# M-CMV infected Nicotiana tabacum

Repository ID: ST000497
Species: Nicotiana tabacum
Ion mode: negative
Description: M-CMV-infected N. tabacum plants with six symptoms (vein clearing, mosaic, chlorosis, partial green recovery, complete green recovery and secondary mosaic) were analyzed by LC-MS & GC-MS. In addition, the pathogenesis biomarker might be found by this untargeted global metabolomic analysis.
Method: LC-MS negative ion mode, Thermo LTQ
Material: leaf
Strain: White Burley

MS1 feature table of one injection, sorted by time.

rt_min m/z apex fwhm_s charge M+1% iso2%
6.11 911.6 1.0e3 4 - - -
6.12 805.4 4.2e3 7 - - -
6.12 692.6 2.5e3 2 - - -
6.12 546.9 2.3e3 4 - - -
6.12 239.2 2.2e3 6 - - -
6.12 652.8 5.4e3 15 - - -
6.12 328.6 5.3e3 3 - - -
6.12 655.4 5.1e3 11 1 58 -
6.12 729.7 4.8e3 18 1 58 -
6.12 816.9 4.4e3 8 - - -
6.12 683.0 3.8e3 4 - - -
6.12 389.2 2.9e3 4 - - -
6.12 894.3 2.5e3 13 - - -
6.12 349.6 2.3e3 7 - - -
6.12 688.0 2.0e3 4 - - -
6.12 783.7 1.1e3 3 - - -
6.13 609.0 4.7e3 11 - - -
6.13 367.5 4.7e3 4 1 28 -
6.13 795.4 3.0e3 7 - - -
6.13 396.4 2.5e3 5 - - -
6.13 474.7 2.1e3 13 - - -
6.13 700.8 2.1e3 8 - - -
6.13 415.6 2.0e3 2 - - -
6.13 955.7 1.9e3 3 - - -
6.13 749.9 1.6e3 5 - - -
6.13 714.9 1.6e3 3 - - -
6.13 787.9 1.5e3 10 - - -
6.13 568.8 1.5e3 14 - - -
6.13 741.7 1.3e3 3 - - -
6.14 506.1 5.1e3 4 - - -
6.14 610.9 5.0e3 13 - - -
6.14 595.6 4.1e3 9 - - -
6.14 411.6 3.3e3 6 - - -
6.14 535.6 1.9e3 6 - - -
6.14 803.0 1.8e3 4 - - -
6.14 292.7 1.3e3 3 - - -
6.14 237.2 1.1e3 4 - - -
6.14 340.5 8.2e2 6 - - -
6.15 690.5 3.6e3 4 - - -
6.15 596.7 2.9e3 3 - - -
6.15 443.5 2.5e3 7 - - -
6.15 384.8 2.5e3 9 - - -
6.15 693.5 2.1e3 3 - - -
6.15 828.5 1.7e3 14 - - -
6.15 369.5 1.6e3 4 - - -
6.15 452.7 1.5e3 2 - - -
6.15 866.2 1.5e3 4 - - -
6.15 154.3 1.4e3 5 - - -
6.15 361.4 1.4e3 4 - - -
6.15 377.5 9.8e2 4 - - -
6.15 398.3 4.2e3 5 - - -
6.15 160.5 4.0e3 2 - - -
6.15 775.7 3.6e3 12 - - -
6.15 588.7 2.4e3 9 - - -
6.15 708.8 2.4e3 4 - - -
6.15 711.6 2.3e3 14 1 55 -
6.15 932.0 2.0e3 12 - - -
6.15 539.6 2.0e3 14 - - -
6.15 811.8 1.9e3 6 - - -
6.15 605.6 1.8e3 4 - - -
6.15 672.7 1.6e3 5 - - -
6.15 527.6 1.4e3 9 - - -
6.15 734.7 1.4e3 8 - - -
6.15 550.5 1.2e3 3 - - -
6.16 642.8 4.9e3 13 - - -
6.16 587.8 3.6e3 8 - - -
6.16 653.6 3.6e3 7 - - -
6.16 780.7 2.3e3 15 - - -
6.16 796.6 1.8e3 5 - - -
6.16 842.4 1.8e3 7 - - -
6.16 203.1 9.0e2 8 - - -
6.17 461.6 4.4e3 27 - - -
6.17 643.9 4.3e3 8 - - -
6.17 641.9 3.3e3 4 - - -
6.17 908.2 2.7e3 7 - - -
6.17 132.1 2.2e3 4 - - -
6.17 579.7 1.9e3 7 - - -
6.17 763.7 1.9e3 4 - - -
6.17 850.2 1.8e3 8 - - -
6.17 901.5 1.3e3 3 - - -
6.17 963.6 1.1e3 5 - - -
6.17 314.5 1.1e3 4 - - -
6.17 723.8 9.0e2 4 - - -
6.18 818.0 5.9e3 2 - - -
6.18 731.8 4.9e3 28 - - -
6.18 641.6 3.2e3 6 - - -
6.18 882.4 3.2e3 4 - - -
6.18 420.6 3.1e3 12 - - -
6.18 478.6 2.2e3 19 - - -
6.18 628.2 2.1e3 4 - - -
6.18 704.9 1.6e3 3 - - -
6.18 598.5 1.1e3 4 - - -
6.18 770.7 8.2e2 4 - - -
6.18 397.0 6.1e3 10 - - -
6.18 567.8 4.9e3 10 - - -
6.18 352.9 4.6e3 8 - - -
6.18 356.0 4.0e3 3 - - -
6.18 674.8 3.8e3 18 - - -
6.18 594.9 3.8e3 6 - - -
6.18 625.0 3.5e3 11 - - -
6.18 683.2 3.5e3 4 - - -
6.18 629.0 3.3e3 8 1 39 -
6.18 656.5 2.8e3 2 - - -
6.18 612.0 2.5e3 9 - - -
6.18 626.8 2.2e3 6 - - -
6.18 545.3 2.0e3 2 - - -
6.18 515.8 1.6e3 7 - - -
6.18 225.2 1.5e3 9 - - -
6.18 270.5 1.3e3 12 - - -
6.18 342.6 1.3e3 3 - - -
6.19 654.4 5.3e3 3 - - -
6.19 742.6 4.8e3 11 - - -
6.19 869.6 4.6e3 9 - - -
6.19 564.7 4.5e3 6 - - -
6.19 651.8 4.4e3 15 - - -
6.19 547.7 3.6e3 4 - - -
6.19 689.1 3.0e3 4 - - -
6.19 327.3 2.6e3 7 - - -
6.19 389.0 2.5e3 6 - - -
6.19 617.8 2.3e3 4 - - -
6.19 815.8 2.2e3 3 - - -
6.19 385.3 1.6e3 4 - - -
6.19 581.8 1.6e3 4 - - -
6.19 943.4 1.6e3 3 - - -
6.19 580.9 1.5e3 8 - - -
6.19 824.8 1.3e3 5 - - -
6.19 315.5 1.0e3 4 - - -
6.19 712.6 1.0e3 6 - - -
6.20 905.4 2.9e3 3 - - -
6.20 616.8 2.6e3 8 - - -
6.20 837.0 2.4e3 4 - - -
6.20 611.4 2.4e3 4 - - -
6.20 691.0 2.2e3 6 1 57 -
6.20 464.8 2.2e3 4 - - -
6.20 944.1 2.1e3 7 - - -
6.20 148.0 2.0e3 34 - - -
6.20 801.7 1.7e3 4 - - -
6.20 361.5 1.1e3 4 - - -
6.20 757.7 8.0e2 4 - - -
6.21 872.7 3.9e3 4 - - -
6.21 356.5 3.7e3 3 - - -
6.21 675.8 3.3e3 4 - - -
6.21 883.0 3.1e3 2 - - -
6.21 591.7 2.9e3 7 - - -
6.21 699.7 2.7e3 8 - - -
6.21 721.9 1.9e3 9 - - -
6.21 198.1 1.9e3 3 - - -
6.21 780.1 1.9e3 4 - - -
6.21 698.7 1.8e3 4 - - -
6.21 503.5 1.6e3 3 - - -
6.21 585.6 1.4e3 5 - - -
6.21 439.6 1.3e3 4 - - -
6.21 746.9 1.2e3 7 - - -
6.21 771.9 1.2e3 3 - - -
6.21 685.6 1.2e3 4 - - -
6.21 774.7 5.6e3 14 - - -
6.21 816.2 4.7e3 9 1 79 -
6.21 888.6 3.6e3 4 - - -
6.21 172.3 3.3e3 9 - - -
6.21 684.9 2.8e3 18 - - -
6.21 98.3 2.5e3 6 - - -
6.21 464.3 2.4e3 7 - - -
6.21 381.6 2.3e3 5 - - -
6.21 856.5 2.1e3 4 - - -
6.21 694.2 1.9e3 2 - - -
6.21 693.5 1.6e3 4 - - -
6.21 596.4 1.6e3 3 - - -
6.21 387.1 1.5e3 5 - - -
6.21 298.6 1.5e3 7 - - -
6.21 716.2 9.9e2 3 - - -
6.21 755.9 9.4e2 4 - - -
6.21 303.3 7.9e2 11 - - -
6.22 818.3 5.6e3 3 1 64 -
6.22 659.0 4.4e3 2 - - -
6.22 688.8 2.9e3 12 - - -
6.22 656.8 2.6e3 2 1 41 -
6.22 358.5 2.2e3 5 - - -
6.22 397.7 2.0e3 2 - - -
6.22 842.1 2.0e3 4 - - -
6.22 590.6 1.9e3 4 - - -
6.22 641.1 1.8e3 3 - - -
6.22 479.6 1.6e3 5 - - -
6.22 251.2 1.5e3 9 - - -
6.22 323.3 9.4e2 7 - - -
6.22 286.5 9.1e2 2 - - -
6.23 505.7 5.0e3 6 - - -
6.23 654.9 4.8e3 3 1 66 -
6.23 354.7 4.6e3 3 - - -
6.23 823.4 3.2e3 3 - - -
6.23 627.7 2.4e3 4 - - -
6.23 394.1 2.2e3 6 - - -
6.23 390.1 2.2e3 4 - - -
6.23 676.7 2.1e3 5 - - -
6.23 565.7 1.9e3 7 - - -
6.23 191.2 1.7e3 4 - - -
6.23 741.6 1.4e3 4 - - -
6.23 612.6 1.2e3 3 - - -
6.23 617.0 1.2e3 2 - - -
6.23 235.2 1.0e3 8 - - -
6.23 946.0 9.9e2 2 - - -
